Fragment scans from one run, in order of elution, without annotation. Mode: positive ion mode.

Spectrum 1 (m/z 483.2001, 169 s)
  (110.0352,46)
  (136.0517,32)
  (140.0464,53)
  (151.0404,40)
  (153.0543,137)
  (171.0640,50)
  (181.0497,999)
  (182.0515,86)
  (199.0598,107)
  (200.0624,34)
  (203.0702,34)
  (207.0656,57)
  (231.0634,148)
  (232.0719,44)
  (241.0686,72)
  (249.0755,40)
  (325.0951,134)
  (343.1009,141)
  (344.1063,54)

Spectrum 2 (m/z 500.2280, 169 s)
  (121.0257,36)
  (123.0058,30)
  (123.0431,47)
  (140.0452,36)
  (151.0359,45)
  (153.0538,49)
  (155.0692,44)
  (167.0704,108)
  (181.0491,999)
  (182.0523,100)
  (199.0631,121)
  (227.1874,32)
  (235.9945,41)
  (241.0764,49)
  (325.0936,107)
  (326.0901,32)
  (343.1017,309)
  (344.1056,60)
  (365.1395,34)
  (402.0909,32)
  (411.0909,32)
  (423.0876,45)

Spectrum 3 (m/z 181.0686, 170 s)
  (95.0503,363)
  (99.9846,259)
  (107.0493,259)
  (108.0193,311)
  (110.0361,324)
  (111.0813,259)
  (120.0194,272)
  (121.0974,259)
  (123.0053,311)
  (123.0440,324)
  (123.0806,272)
  (125.0624,311)
  (138.0312,558)
  (147.0440,506)
  (150.0560,311)
  (153.0545,999)
  (159.0695,402)
  (162.0979,311)
  (163.0739,739)
  (165.0912,324)
  (166.0400,285)
  (171.0672,454)

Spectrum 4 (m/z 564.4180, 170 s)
  (101.0710,98)
  (133.0905,192)
  (175.0954,134)
  (177.1130,131)
  (221.1389,155)
  (247.0866,134)
  (251.1281,309)
  (265.1693,121)
  (266.1709,101)
  (283.1678,118)
  (307.1500,232)
  (324.1652,104)
  (327.2024,252)
  (337.1035,161)
  (341.0967,101)
  (365.1407,175)
  (397.2400,131)
  (437.1366,104)
  (467.9908,98)
  (503.3032,101)
  (547.3323,999)
  (548.3356,316)

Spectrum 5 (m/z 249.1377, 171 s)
  (93.0637,392)
  (115.0541,658)
  (116.0635,506)
  (119.0499,531)
  (128.0642,898)
  (131.0487,493)
  (141.0699,772)
  (144.0542,443)
  (157.0631,519)
  (158.0695,405)
  (159.0822,962)
  (171.0794,544)
  (174.0650,544)
  (187.0754,911)
  (188.0805,392)
  (189.0924,493)
  (205.0858,392)
  (217.0746,582)
  (219.0416,392)
  (231.1014,493)
  (232.1012,443)
  (233.0797,999)

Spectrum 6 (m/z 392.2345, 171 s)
  (91.0602,39)
  (117.0668,36)
  (122.0711,36)
  (134.9801,36)
  (139.0784,35)
  (149.0227,78)
  (159.0319,35)
  (160.0595,141)
  (172.0632,123)
  (173.0677,57)
  (186.0766,83)
  (188.0518,53)
  (189.0646,83)
  (191.1185,35)
  (195.1202,50)
  (205.0713,36)
  (212.1263,36)
  (220.1035,36)
  (242.1428,50)
  (260.1508,999)
  (261.1510,248)
  (373.1276,42)

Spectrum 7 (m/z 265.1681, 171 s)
  (99.0451,210)
  (125.0939,132)
  (149.0955,136)
  (165.0770,117)
  (165.9887,117)
  (171.1020,336)
  (184.0930,151)
  (189.1665,132)
  (197.1238,122)
  (212.0771,141)
  (219.0593,117)
  (223.1359,180)
  (227.1257,814)
  (231.1375,190)
  (243.1086,136)
  (243.1366,122)
  (245.1410,463)
  (246.1392,258)
  (247.1396,180)
  (249.1115,999)
  (255.1090,210)
  (257.1277,122)

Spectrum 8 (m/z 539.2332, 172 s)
  (138.0603,106)
  (140.0469,191)
  (153.0510,110)
  (181.0509,999)
  (182.0538,142)
  (186.0702,102)
  (197.0790,126)
  (199.0596,158)
  (257.0863,102)
  (267.1543,203)
  (269.1502,102)
  (299.1405,102)
  (325.0854,138)
  (327.0932,126)
  (337.1042,528)
  (342.9652,102)
  (343.0988,199)
  (344.1039,235)
  (357.1257,134)
  (375.1403,118)
  (503.2364,146)
  (537.1632,154)

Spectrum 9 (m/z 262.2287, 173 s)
  (100.9890,44)
  (109.1010,60)
  (121.1022,45)
  (123.0826,46)
  (127.1115,206)
  (129.0235,44)
  (143.1063,87)
  (145.0138,41)
  (151.1104,54)
  (154.0699,44)
  (163.0281,36)
  (165.1285,47)
  (167.1409,37)
  (169.1212,53)
  (182.1064,999)
  (191.1437,42)
  (209.1529,204)
  (210.1529,55)
  (219.0938,45)
  (227.1640,201)
  (228.1673,48)
  (235.0655,58)

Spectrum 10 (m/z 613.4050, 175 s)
  (105.0286,462)
  (131.0864,610)
  (146.0788,444)
  (151.0391,462)
  (176.0814,481)
  (211.1170,462)
  (267.1611,684)
  (280.9774,481)
  (306.1905,500)
  (339.1725,425)
  (339.2128,462)
  (355.1036,537)
  (382.1672,444)
  (411.1392,481)
  (417.1506,999)
  (435.1580,925)
  (458.1635,444)
  (488.0330,444)
  (491.6765,444)
  (548.2153,537)
  (571.1390,444)
  (597.2173,444)

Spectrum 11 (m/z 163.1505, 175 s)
  (89.0602,68)
  (95.0472,37)
  (100.9890,77)
  (101.0450,44)
  (101.0957,281)
  (105.0327,304)
  (106.0405,42)
  (107.0707,999)
  (107.9707,37)
  (108.0733,52)
  (109.0726,77)
  (119.0552,44)
  (123.0815,38)
  (131.0754,40)
  (135.0818,47)
  (140.0602,47)
  (145.0171,51)
  (145.0689,37)
  (145.1224,38)
  (146.0211,40)
  (147.0802,37)
  (159.0595,38)

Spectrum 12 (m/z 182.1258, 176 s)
  (107.0703,114)
  (131.0345,40)
  (163.1328,999)
  (164.1366,80)

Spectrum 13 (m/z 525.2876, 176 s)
  (122.0375,134)
  (131.0523,118)
  (133.0630,207)
  (137.0596,906)
  (149.0576,166)
  (175.0750,110)
  (181.0465,175)
  (185.1146,223)
  (203.1048,191)
  (219.0983,146)
  (264.1423,114)
  (267.1552,662)
  (295.1340,495)
  (327.1570,999)
  (328.1619,646)
  (329.1623,130)
  (343.1050,122)
  (345.1712,118)
  (346.1739,199)
  (365.1356,873)
  (366.1410,154)
  (453.1895,134)

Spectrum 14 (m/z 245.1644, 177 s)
  (91.0506,51)
  (92.0551,57)
  (97.1003,90)
  (101.0969,55)
  (110.1090,53)
  (111.0783,68)
  (125.0960,999)
  (126.0971,51)
  (135.0818,90)
  (143.1049,93)
  (145.0856,64)
  (153.0901,137)
  (161.0944,55)
  (171.1020,719)
  (172.1060,128)
  (189.1116,774)
  (190.1158,106)
  (208.1346,53)
  (211.0619,55)
  (219.0847,101)
  (227.1287,562)
  (228.1289,132)

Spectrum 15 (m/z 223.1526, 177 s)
  (109.1036,240)
  (126.1151,288)
  (133.0581,259)
  (137.9972,259)
  (142.0632,298)
  (151.0676,250)
  (155.0851,279)
  (160.0876,250)
  (161.0363,221)
  (163.0813,259)
  (163.1326,846)
  (180.0918,279)
  (180.9770,250)
  (181.0492,240)
  (186.0918,221)
  (201.0772,231)
  (205.0866,250)
  (205.1201,365)
  (207.1392,500)
  (211.0532,240)
  (214.1207,999)
  (219.0938,471)

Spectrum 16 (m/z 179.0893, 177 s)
  (91.0532,70)
  (101.0958,70)
  (105.0702,171)
  (107.0485,209)
  (107.0701,567)
  (118.0403,166)
  (119.0477,470)
  (120.0505,68)
  (123.0423,65)
  (133.0651,238)
  (135.0803,58)
  (136.0522,72)
  (137.0226,52)
  (145.1191,56)
  (146.0348,94)
  (147.0437,999)
  (148.0486,223)
  (161.0600,887)
  (162.0623,144)
  (163.0752,72)
  (163.1320,475)
  (164.0452,74)

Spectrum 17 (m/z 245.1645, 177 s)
  (97.0995,145)
  (107.0843,119)
  (121.0540,47)
  (125.0955,962)
  (126.0988,83)
  (135.0783,117)
  (143.1045,71)
  (144.1114,51)
  (153.0913,178)
  (165.1012,53)
  (171.1004,999)
  (172.1026,142)
  (183.0973,54)
  (189.1120,450)
  (190.1144,47)
  (191.0424,42)
  (191.1069,47)
  (219.0862,78)
  (226.1443,44)
  (227.1271,837)
  (228.1330,151)
  (237.1058,71)

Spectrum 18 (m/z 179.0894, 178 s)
  (101.1037,85)
  (107.0697,771)
  (108.0719,111)
  (114.9703,63)
  (118.0412,117)
  (119.0518,92)
  (131.0386,70)
  (133.0637,133)
  (133.1040,70)
  (134.0737,70)
  (135.0424,92)
  (135.0817,120)
  (146.0475,66)
  (147.0439,351)
  (148.0510,133)
  (151.0757,85)
  (154.0750,164)
  (161.0594,367)
  (163.0230,73)
  (163.1320,999)
  (163.1677,101)
  (177.0989,70)

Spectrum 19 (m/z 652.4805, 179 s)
  (109.0643,97)
  (115.0663,73)
  (133.0859,120)
  (147.1187,73)
  (177.1142,111)
  (307.1465,100)
  (315.1472,79)
  (335.1858,120)
  (337.1042,999)
  (338.1049,252)
  (338.1626,88)
  (352.2175,76)
  (353.2089,79)
  (371.2110,85)
  (377.9771,88)
  (378.1356,73)
  (405.0223,105)
  (467.1481,73)
  (506.3186,88)
  (575.0751,73)
  (635.3859,328)
  (636.3871,111)

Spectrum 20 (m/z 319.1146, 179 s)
  (102.0676,107)
  (109.0622,100)
  (114.0980,92)
  (119.0521,92)
  (123.0448,172)
  (124.0827,96)
  (133.0882,126)
  (137.0251,145)
  (142.0910,96)
  (147.0426,138)
  (150.0666,157)
  (165.0186,260)
  (165.0548,272)
  (167.0349,999)
  (167.1074,107)
  (184.0714,100)
  (208.0831,92)
  (209.0466,100)
  (228.1412,92)
  (247.0959,96)
  (249.1566,100)
  (317.1782,149)

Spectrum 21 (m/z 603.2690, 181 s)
  (183.1002,361)
  (197.0814,999)
  (265.1026,285)
  (266.1074,523)
  (271.0910,276)
  (275.0631,342)
  (291.1223,381)
  (307.1397,323)
  (307.1616,580)
  (311.0823,304)
  (331.1165,371)
  (337.1100,333)
  (365.1390,600)
  (451.0331,257)
  (459.2063,266)
  (475.1356,371)
  (504.7849,285)
  (519.1550,400)
  (519.6968,390)
  (600.1952,447)
  (600.6956,771)
  (601.1895,571)

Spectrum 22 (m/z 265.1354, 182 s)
  (102.0458,73)
  (115.0539,198)
  (116.0570,67)
  (117.0700,72)
  (145.0661,150)
  (146.0701,94)
  (147.0443,69)
  (155.0601,67)
  (156.0599,124)
  (173.0603,664)
  (174.0632,211)
  (182.1064,83)
  (190.0630,460)
  (203.0711,101)
  (205.0860,999)
  (206.0853,164)
  (209.1165,161)
  (217.0836,311)
  (218.0862,85)
  (231.1398,65)
  (235.0970,145)
  (263.1241,160)

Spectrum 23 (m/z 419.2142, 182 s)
  (117.0701,188)
  (128.0612,169)
  (145.0645,284)
  (155.0598,177)
  (156.0558,251)
  (167.0710,453)
  (173.0601,598)
  (190.0633,246)
  (205.0856,999)
  (206.0903,227)
  (217.0875,797)
  (218.0864,188)
  (235.0954,510)
  (236.1022,218)
  (247.0949,227)
  (265.1084,431)
  (330.1077,325)
  (331.1161,172)
  (351.1194,257)
  (383.1472,538)
  (384.1557,227)
  (401.1584,284)

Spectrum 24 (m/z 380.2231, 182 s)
  (113.0724,92)
  (121.0640,80)
  (125.0943,187)
  (126.0974,107)
  (150.0666,172)
  (171.1006,999)
  (172.1039,425)
  (185.1130,107)
  (189.1124,934)
  (190.1159,562)
  (199.0792,86)
  (211.0932,119)
  (213.0975,83)
  (220.1111,92)
  (239.0955,80)
  (248.1396,502)
  (249.1451,140)
  (284.0852,83)
  (285.1033,86)
  (309.1267,86)
  (359.1198,83)
  (378.2284,116)

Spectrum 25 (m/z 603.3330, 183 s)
  (153.0230,35)
  (181.0473,36)
  (189.0403,32)
  (207.0608,32)
  (209.0491,183)
  (210.0507,40)
  (227.0595,483)
  (228.0652,42)
  (245.0703,422)
  (246.0735,106)
  (263.0798,194)
  (264.0854,32)
  (265.1437,30)
  (365.1410,34)
  (415.1640,999)
  (416.1671,336)
  (417.1676,46)
  (419.1598,33)
  (433.1765,90)

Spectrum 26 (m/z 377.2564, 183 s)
  (97.1006,64)
  (102.0628,40)
  (109.1005,37)
  (125.0962,189)
  (126.0944,40)
  (153.1355,37)
  (171.1004,999)
  (172.1072,37)
  (186.1154,37)
  (189.1127,869)
  (190.1150,101)
  (193.1497,59)
  (207.0950,40)
  (209.1142,37)
  (211.0966,59)
  (211.1665,79)
  (241.0456,45)
  (319.0844,73)
  (331.1084,37)
  (349.1197,37)
  (375.1652,37)
  (375.2049,60)

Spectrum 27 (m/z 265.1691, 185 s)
  (115.0552,452)
  (121.0628,214)
  (139.0775,179)
  (145.0657,288)
  (156.0598,189)
  (167.1106,248)
  (173.0588,999)
  (174.0591,293)
  (190.0633,273)
  (203.0707,184)
  (205.0837,527)
  (206.0919,313)
  (207.1345,234)
  (209.1157,875)
  (217.0875,507)
  (231.1370,283)
  (235.0981,293)
  (247.1333,209)
  (249.1094,288)
  (249.1466,681)
  (250.1487,273)
  (263.1260,209)

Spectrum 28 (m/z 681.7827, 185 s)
  (143.1186,209)
  (186.1264,93)
  (299.2052,88)
  (307.1532,430)
  (309.1642,102)
  (337.1063,619)
  (337.1592,71)
  (337.2042,104)
  (338.1050,161)
  (339.1113,69)
  (365.1362,999)
  (365.1903,95)
  (366.1405,244)
  (368.1467,71)
  (383.2094,114)
  (390.2383,71)
  (393.1826,93)
  (395.2061,104)
  (396.2063,114)
  (399.2152,71)
  (583.3483,83)
  (620.8376,95)

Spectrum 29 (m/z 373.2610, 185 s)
  (105.0694,55)
  (109.1012,176)
  (110.1047,59)
  (119.0849,86)
  (121.1005,83)
  (123.0802,71)
  (135.1170,301)
  (137.0586,53)
  (137.0966,87)
  (143.1119,53)
  (149.0567,59)
  (175.1495,185)
  (191.1405,47)
  (193.1577,400)
  (194.1618,69)
  (209.1551,75)
  (210.1532,61)
  (211.1699,999)
  (212.1716,130)
  (219.0673,114)
  (221.0816,129)
  (355.1138,65)

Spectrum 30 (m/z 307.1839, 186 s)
  (117.0002,223)
  (125.0947,213)
  (133.0651,349)
  (157.0832,223)
  (176.0719,252)
  (186.0973,271)
  (202.1040,233)
  (207.1120,252)
  (217.1127,262)
  (239.0401,271)
  (247.0772,213)
  (247.1310,223)
  (252.1595,243)
  (282.1049,252)
  (287.1462,213)
  (288.1173,262)
  (288.1544,213)
  (289.1644,233)
  (300.8011,233)
  (305.0921,252)
  (305.1371,999)
  (305.1754,252)

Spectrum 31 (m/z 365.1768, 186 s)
  (102.0668,574)
  (102.0889,489)
  (107.0549,510)
  (109.0311,489)
  (123.1168,574)
  (139.0737,978)
  (155.0877,489)
  (156.0971,510)
  (157.1047,489)
  (167.0677,999)
  (171.0992,744)
  (192.0817,574)
  (229.1092,680)
  (257.1023,510)
  (264.1302,574)
  (267.0603,531)
  (270.0938,553)
  (273.0983,595)
  (287.0811,574)
  (309.1722,510)
  (346.2168,531)
  (347.1830,553)

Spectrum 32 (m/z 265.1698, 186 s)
  (95.0476,173)
  (97.0619,251)
  (139.1134,160)
  (149.0950,365)
  (159.0809,155)
  (173.0590,237)
  (173.0943,205)
  (185.1189,178)
  (189.1254,182)
  (191.1042,187)
  (205.0851,242)
  (205.1166,214)
  (207.1388,255)
  (209.1154,817)
  (210.1174,214)
  (210.1482,173)
  (218.0692,242)
  (229.1463,160)
  (231.1373,223)
  (235.0595,160)
  (249.1475,999)
  (263.1248,410)

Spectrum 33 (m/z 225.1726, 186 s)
  (99.0423,70)
  (105.0695,73)
  (107.0903,77)
  (109.0621,60)
  (109.1023,55)
  (125.0938,60)
  (129.0682,60)
  (131.0476,53)
  (137.0938,161)
  (147.0785,75)
  (149.0960,134)
  (150.0983,79)
  (155.1024,66)
  (165.1248,97)
  (189.1294,70)
  (190.1218,64)
  (191.1442,71)
  (193.0830,51)
  (194.1038,51)
  (195.1022,49)
  (207.1374,999)
  (208.1412,172)

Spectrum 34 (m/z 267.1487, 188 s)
  (111.0832,217)
  (114.0957,235)
  (117.0722,217)
  (125.0589,304)
  (131.0872,295)
  (153.0902,382)
  (157.0895,226)
  (175.1142,269)
  (181.1202,226)
  (187.1128,278)
  (189.1280,313)
  (191.1076,625)
  (195.0466,287)
  (205.1279,313)
  (209.1187,955)
  (210.1234,513)
  (216.1526,235)
  (232.1524,235)
  (236.0796,252)
  (249.1092,252)
  (249.1476,677)
  (265.1402,999)

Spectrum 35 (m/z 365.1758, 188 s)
  (95.0606,390)
  (124.0781,390)
  (131.0543,390)
  (137.0598,359)
  (142.0842,359)
  (151.1088,375)
  (178.1210,468)
  (181.0509,718)
  (195.0971,375)
  (197.0928,375)
  (234.1104,359)
  (243.1013,406)
  (278.1082,406)
  (285.1145,546)
  (287.0548,359)
  (289.1166,422)
  (291.1282,359)
  (308.1692,406)
  (327.1964,390)
  (329.1774,375)
  (340.1612,390)
  (363.1819,999)

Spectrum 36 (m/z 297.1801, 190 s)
  (105.0694,123)
  (107.0498,499)
  (107.0850,58)
  (108.0514,50)
  (111.0833,37)
  (119.0846,50)
  (128.0673,41)
  (129.0516,44)
  (131.0772,37)
  (133.0645,999)
  (134.0696,110)
  (135.0820,115)
  (177.0931,206)
  (191.1054,121)
  (193.1164,48)
  (201.1252,57)
  (257.2470,82)
  (258.0838,37)
  (261.1539,50)
  (275.2490,44)
  (279.1440,54)
  (295.1497,54)

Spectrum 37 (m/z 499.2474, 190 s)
  (107.0473,433)
  (149.0954,257)
  (195.0968,422)
  (229.0518,247)
  (239.0861,299)
  (247.0614,855)
  (248.0750,350)
  (271.0911,247)
  (283.1569,463)
  (295.1076,278)
  (299.1544,257)
  (309.1371,309)
  (315.1682,268)
  (337.1006,433)
  (356.2244,247)
  (415.1558,268)
  (436.1504,278)
  (441.7792,247)
  (493.2644,247)
  (496.1832,999)
  (496.6838,360)
  (497.1898,484)

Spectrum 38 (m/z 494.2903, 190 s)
  (105.0680,200)
  (107.0485,869)
  (133.0635,717)
  (134.0664,76)
  (149.0585,164)
  (150.0656,113)
  (151.0399,178)
  (165.0919,175)
  (177.0882,135)
  (181.0549,76)
  (191.1069,138)
  (203.0377,79)
  (229.0505,76)
  (285.0980,79)
  (297.1493,948)
  (298.1506,483)
  (313.0912,107)
  (315.1595,999)
  (316.1628,344)
  (335.1720,124)
  (419.1457,87)
  (492.2696,110)

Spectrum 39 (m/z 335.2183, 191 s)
  (106.0344,460)
  (107.0532,420)
  (109.0662,420)
  (123.1189,500)
  (133.0833,420)
  (149.0598,900)
  (150.0602,999)
  (189.0733,420)
  (193.0996,440)
  (197.0901,460)
  (197.1257,420)
  (207.1204,420)
  (222.0441,500)
  (227.1163,460)
  (238.1063,460)
  (243.1022,480)
  (243.1270,500)
  (247.0769,520)
  (266.0926,440)
  (269.0553,440)
  (304.1513,620)
  (331.1174,520)

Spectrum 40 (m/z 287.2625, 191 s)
  (105.0773,82)
  (119.0888,78)
  (123.1078,104)
  (148.1113,78)
  (160.9908,101)
  (161.0917,89)
  (174.0005,82)
  (181.1267,142)
  (184.1691,999)
  (185.1732,306)
  (186.1730,82)
  (197.0063,89)
  (199.0066,97)
  (201.1834,86)
  (207.1089,89)
  (219.0885,134)
  (240.1754,89)
  (255.2087,93)
  (257.0829,93)
  (267.0535,86)
  (269.0945,82)
  (285.0989,86)

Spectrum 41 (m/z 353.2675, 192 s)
  (123.0837,153)
  (124.0686,159)
  (137.0948,217)
  (163.0738,141)
  (171.0973,211)
  (188.0388,159)
  (189.9740,159)
  (193.0915,141)
  (200.1387,153)
  (202.0474,153)
  (241.0299,159)
  (259.1209,159)
  (259.1433,147)
  (261.1250,159)
  (263.1739,159)
  (279.0941,141)
  (297.1227,147)
  (315.1295,147)
  (320.6700,159)
  (335.2133,194)
  (351.1785,664)
  (351.2155,999)

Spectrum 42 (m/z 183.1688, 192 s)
  (95.0123,57)
  (95.0898,54)
  (109.0705,64)
  (111.0477,57)
  (121.0948,69)
  (123.0484,54)
  (123.0815,59)
  (123.9853,54)
  (125.1080,57)
  (135.1140,54)
  (136.9994,62)
  (139.0479,72)
  (141.0454,57)
  (141.9630,57)
  (149.1362,59)
  (153.0537,225)
  (154.0656,116)
  (156.1376,999)
  (157.1414,113)
  (163.0256,57)
  (165.0848,76)
  (181.0495,765)

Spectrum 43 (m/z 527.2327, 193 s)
  (125.0595,66)
  (153.0545,98)
  (154.0611,44)
  (181.0496,999)
  (182.0527,113)
  (185.0810,206)
  (186.0852,39)
  (199.0597,125)
  (325.0912,98)
  (343.1025,184)
  (344.1054,45)

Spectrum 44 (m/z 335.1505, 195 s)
  (105.0316,135)
  (125.0568,59)
  (142.1289,68)
  (149.0598,266)
  (150.0618,99)
  (151.0659,54)
  (160.9918,92)
  (163.0256,81)
  (181.1322,61)
  (185.1357,61)
  (197.0138,79)
  (230.0697,999)
  (231.0738,63)
  (249.0420,81)
  (267.0960,72)
  (285.0587,90)
  (290.1998,59)
  (299.1552,70)
  (316.2245,68)
  (317.1743,61)
  (327.1501,65)
  (333.1625,86)

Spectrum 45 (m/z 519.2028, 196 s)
  (123.0418,453)
  (158.9717,453)
  (164.0783,433)
  (219.9607,453)
  (220.1022,453)
  (267.0636,453)
  (271.0225,453)
  (296.0928,453)
  (307.1201,622)
  (309.1712,999)
  (325.0857,453)
  (335.1312,471)
  (337.1135,697)
  (354.1151,509)
  (363.1360,490)
  (371.1588,471)
  (382.1244,509)
  (389.1100,490)
  (445.0702,528)
  (467.2685,453)
  (469.0623,453)
  (479.2446,566)

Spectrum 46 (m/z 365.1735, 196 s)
  (123.0484,423)
  (123.1116,373)
  (124.0473,457)
  (130.0822,373)
  (131.0841,389)
  (147.0802,389)
  (149.0969,423)
  (163.0688,373)
  (167.1537,406)
  (177.0535,457)
  (195.0990,796)
  (205.1208,389)
  (219.0976,406)
  (227.1124,474)
  (243.0998,508)
  (256.0991,389)
  (272.1136,423)
  (288.1207,508)
  (309.0149,406)
  (309.1629,982)
  (332.1751,406)
  (363.1785,999)

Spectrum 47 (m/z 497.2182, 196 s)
  (125.0577,50)
  (127.0363,34)
  (141.0559,35)
  (151.0386,999)
  (152.0432,100)
  (153.0551,74)
  (154.0609,60)
  (169.0490,272)
  (185.0797,319)
  (186.0833,52)
  (211.0668,44)
  (253.0683,60)
  (254.0795,39)
  (267.1187,32)
  (275.0906,58)
  (289.1419,38)
  (295.0809,141)
  (296.0827,62)
  (313.0912,306)
  (314.0989,45)
  (337.1041,66)
  (338.1118,39)

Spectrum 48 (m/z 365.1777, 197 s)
  (99.0444,440)
  (121.1043,500)
  (123.0468,480)
  (135.0798,519)
  (135.1187,919)
  (141.0596,519)
  (145.0665,440)
  (149.0979,460)
  (165.0883,579)
  (173.0526,460)
  (195.0976,779)
  (208.1089,440)
  (215.0872,519)
  (231.1450,480)
  (251.1376,619)
  (265.1467,519)
  (309.1671,819)
  (317.1692,460)
  (323.1742,460)
  (331.1973,440)
  (332.1967,440)
  (363.1794,999)

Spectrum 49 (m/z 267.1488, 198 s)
  (107.0862,189)
  (122.0667,204)
  (123.0836,303)
  (125.0605,219)
  (133.1040,242)
  (135.0770,242)
  (149.1335,265)
  (151.0756,295)
  (161.0943,394)
  (173.1362,303)
  (191.1085,197)
  (192.0891,341)
  (197.0734,189)
  (209.1154,280)
  (227.0373,257)
  (233.1168,273)
  (236.0920,204)
  (245.0463,325)
  (249.1620,265)
  (251.1282,257)
  (265.1425,999)
  (265.1969,219)

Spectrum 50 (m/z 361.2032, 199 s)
  (105.0343,221)
  (120.9708,56)
  (125.0954,92)
  (153.0894,92)
  (155.1093,63)
  (163.0748,999)
  (164.0804,112)
  (165.0863,58)
  (167.0645,78)
  (181.0842,101)
  (182.0813,69)
  (189.0881,76)
  (196.0921,74)
  (252.1467,58)
  (291.1894,56)
  (307.1874,76)
  (308.2335,56)
  (309.2105,83)
  (311.1281,78)
  (315.1219,58)
  (325.1982,56)
  (343.1462,60)

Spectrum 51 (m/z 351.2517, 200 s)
  (99.0404,148)
  (119.0173,173)
  (133.0746,148)
  (137.1018,160)
  (151.0959,321)
  (164.0832,148)
  (165.0907,167)
  (167.0867,160)
  (172.0522,154)
  (237.0488,154)
  (246.1560,154)
  (255.1390,154)
  (273.0653,154)
  (279.1272,191)
  (291.1541,167)
  (293.1357,167)
  (294.1426,154)
  (309.2244,154)
  (333.1996,345)
  (334.2068,191)
  (349.1653,308)
  (349.1965,999)

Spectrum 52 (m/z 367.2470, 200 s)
  (97.0658,46)
  (103.0594,46)
  (105.0326,46)
  (135.0770,52)
  (156.0994,48)
  (195.1020,69)
  (206.0831,46)
  (206.1203,52)
  (211.0604,54)
  (229.1121,50)
  (234.1227,76)
  (243.0982,67)
  (251.0556,46)
  (251.1256,286)
  (271.1650,72)
  (283.0840,48)
  (291.1605,58)
  (309.1669,117)
  (310.0116,46)
  (349.2087,72)
  (365.1359,999)
  (365.1886,184)

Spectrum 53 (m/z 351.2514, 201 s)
  (115.0086,247)
  (127.1106,219)
  (135.0816,314)
  (136.0539,219)
  (151.0927,219)
  (152.0596,247)
  (167.1037,228)
  (171.1033,295)
  (209.1138,447)
  (235.0933,999)
  (247.0957,228)
  (249.1576,238)
  (272.1166,247)
  (293.1335,619)
  (301.0078,295)
  (315.1555,238)
  (316.1808,247)
  (318.0974,238)
  (319.1266,247)
  (333.0885,228)
  (349.1636,466)
  (349.2005,628)

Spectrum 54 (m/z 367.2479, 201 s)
  (91.0582,36)
  (124.0826,35)
  (146.0753,35)
  (153.0134,38)
  (181.0786,36)
  (193.0693,38)
  (217.1242,39)
  (231.0632,41)
  (234.0710,36)
  (244.1077,36)
  (249.0837,39)
  (251.1246,179)
  (257.1818,41)
  (265.1401,36)
  (267.1543,50)
  (291.1284,36)
  (291.1555,42)
  (309.1659,85)
  (310.1614,57)
  (338.0270,41)
  (365.1359,999)
  (365.1938,173)

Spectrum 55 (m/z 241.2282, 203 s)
  (99.0445,333)
  (119.0869,285)
  (123.1165,500)
  (133.1050,333)
  (136.0819,309)
  (153.0887,333)
  (163.0755,892)
  (179.0619,297)
  (181.1217,297)
  (201.0456,309)
  (204.0818,357)
  (206.0605,321)
  (207.1380,963)
  (209.0714,357)
  (209.1517,999)
  (221.1162,416)
  (222.1215,321)
  (223.1644,393)
  (225.1526,476)
  (232.0774,297)
  (239.1295,404)
  (239.1600,428)

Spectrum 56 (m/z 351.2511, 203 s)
  (107.0472,205)
  (174.1057,222)
  (191.0592,444)
  (202.0193,222)
  (206.0605,256)
  (209.0700,299)
  (210.0524,231)
  (212.0801,222)
  (223.1687,239)
  (235.0944,606)
  (267.1319,213)
  (272.1071,239)
  (280.1149,213)
  (289.1296,461)
  (290.0713,256)
  (293.1365,563)
  (307.1432,999)
  (313.1071,213)
  (333.1703,282)
  (333.2055,299)
  (336.1439,213)
  (349.1924,384)

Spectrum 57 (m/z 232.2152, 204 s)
  (101.0610,130)
  (105.0308,163)
  (106.0851,380)
  (109.0248,136)
  (115.0529,212)
  (116.0666,125)
  (117.0905,223)
  (123.0154,152)
  (142.0626,157)
  (143.0501,266)
  (145.1048,130)
  (171.1375,999)
  (172.1409,141)
  (173.0814,147)
  (175.0803,157)
  (183.0855,147)
  (209.0709,266)
  (213.1294,195)
  (215.0697,407)
  (217.1244,141)
  (220.0639,136)
  (225.0945,130)

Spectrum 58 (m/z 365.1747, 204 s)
  (99.0809,481)
  (133.1064,444)
  (168.0752,611)
  (169.0845,426)
  (185.0600,426)
  (209.1181,796)
  (215.1223,574)
  (219.1358,444)
  (223.1301,444)
  (225.0766,463)
  (243.0891,648)
  (244.0023,481)
  (251.1266,685)
  (267.1188,444)
  (271.1207,592)
  (277.1413,518)
  (281.1373,463)
  (295.0907,481)
  (320.1790,648)
  (331.1914,574)
  (349.2032,629)
  (363.1759,999)

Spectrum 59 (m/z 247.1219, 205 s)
  (91.0526,682)
  (103.0494,349)
  (107.0616,365)
  (118.0628,365)
  (127.0547,365)
  (135.0910,523)
  (145.0617,333)
  (163.0709,380)
  (176.0832,999)
  (176.9636,365)
  (181.1055,476)
  (187.0715,428)
  (187.1185,365)
  (188.0743,412)
  (189.1009,333)
  (190.0600,602)
  (191.1019,507)
  (192.0707,412)
  (202.0815,396)
  (219.0906,380)
  (228.0812,365)
  (238.0606,380)

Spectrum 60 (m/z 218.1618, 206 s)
  (101.0597,48)
  (111.0448,214)
  (129.0528,168)
  (130.0594,53)
  (137.0975,31)
  (183.1013,164)
  (188.0674,34)
  (188.0934,31)
  (189.0407,34)
  (195.9476,37)
  (201.1123,999)
  (202.1181,72)
  (203.1228,31)
  (213.0655,31)

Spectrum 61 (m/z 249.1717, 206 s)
  (109.0289,677)
  (109.0995,773)
  (125.0546,677)
  (134.0669,677)
  (151.0683,773)
  (159.0895,645)
  (168.1112,999)
  (171.1148,741)
  (177.0886,967)
  (181.0734,677)
  (187.1076,645)
  (188.0661,741)
  (191.1001,870)
  (192.0679,709)
  (201.0426,773)
  (202.0983,773)
  (205.1225,677)
  (207.0634,741)
  (227.0913,838)
  (229.0918,999)
  (233.0896,709)
  (247.1295,967)

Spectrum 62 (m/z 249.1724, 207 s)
  (96.9366,999)
  (118.0433,714)
  (136.1073,785)
  (142.0792,749)
  (143.1072,714)
  (157.1022,785)
  (158.1030,892)
  (163.0738,714)
  (164.0706,856)
  (166.0912,856)
  (167.0688,714)
  (170.0527,785)
  (191.1088,892)
  (192.0927,714)
  (193.0777,714)
  (204.0817,749)
  (206.1346,785)
  (208.1663,892)
  (211.9642,821)
  (225.0168,928)
  (233.1200,856)
  (233.1536,749)

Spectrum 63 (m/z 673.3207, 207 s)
  (125.0569,98)
  (137.0602,88)
  (151.0388,524)
  (151.0797,91)
  (153.0533,93)
  (181.0490,999)
  (199.0589,86)
  (207.0977,75)
  (287.1209,82)
  (313.0916,328)
  (313.1509,86)
  (314.0935,119)
  (325.1006,82)
  (327.1536,98)
  (331.1558,221)
  (335.1818,98)
  (343.1014,291)
  (343.1555,175)
  (344.1033,133)
  (421.1659,109)
  (483.1784,79)
  (670.1666,77)

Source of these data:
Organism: Homo sapiens
MS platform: maXis
Study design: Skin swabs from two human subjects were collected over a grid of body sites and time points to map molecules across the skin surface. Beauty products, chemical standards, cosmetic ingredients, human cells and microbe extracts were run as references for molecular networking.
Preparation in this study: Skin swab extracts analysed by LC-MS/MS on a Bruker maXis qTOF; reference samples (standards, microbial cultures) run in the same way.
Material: skin swab
Study: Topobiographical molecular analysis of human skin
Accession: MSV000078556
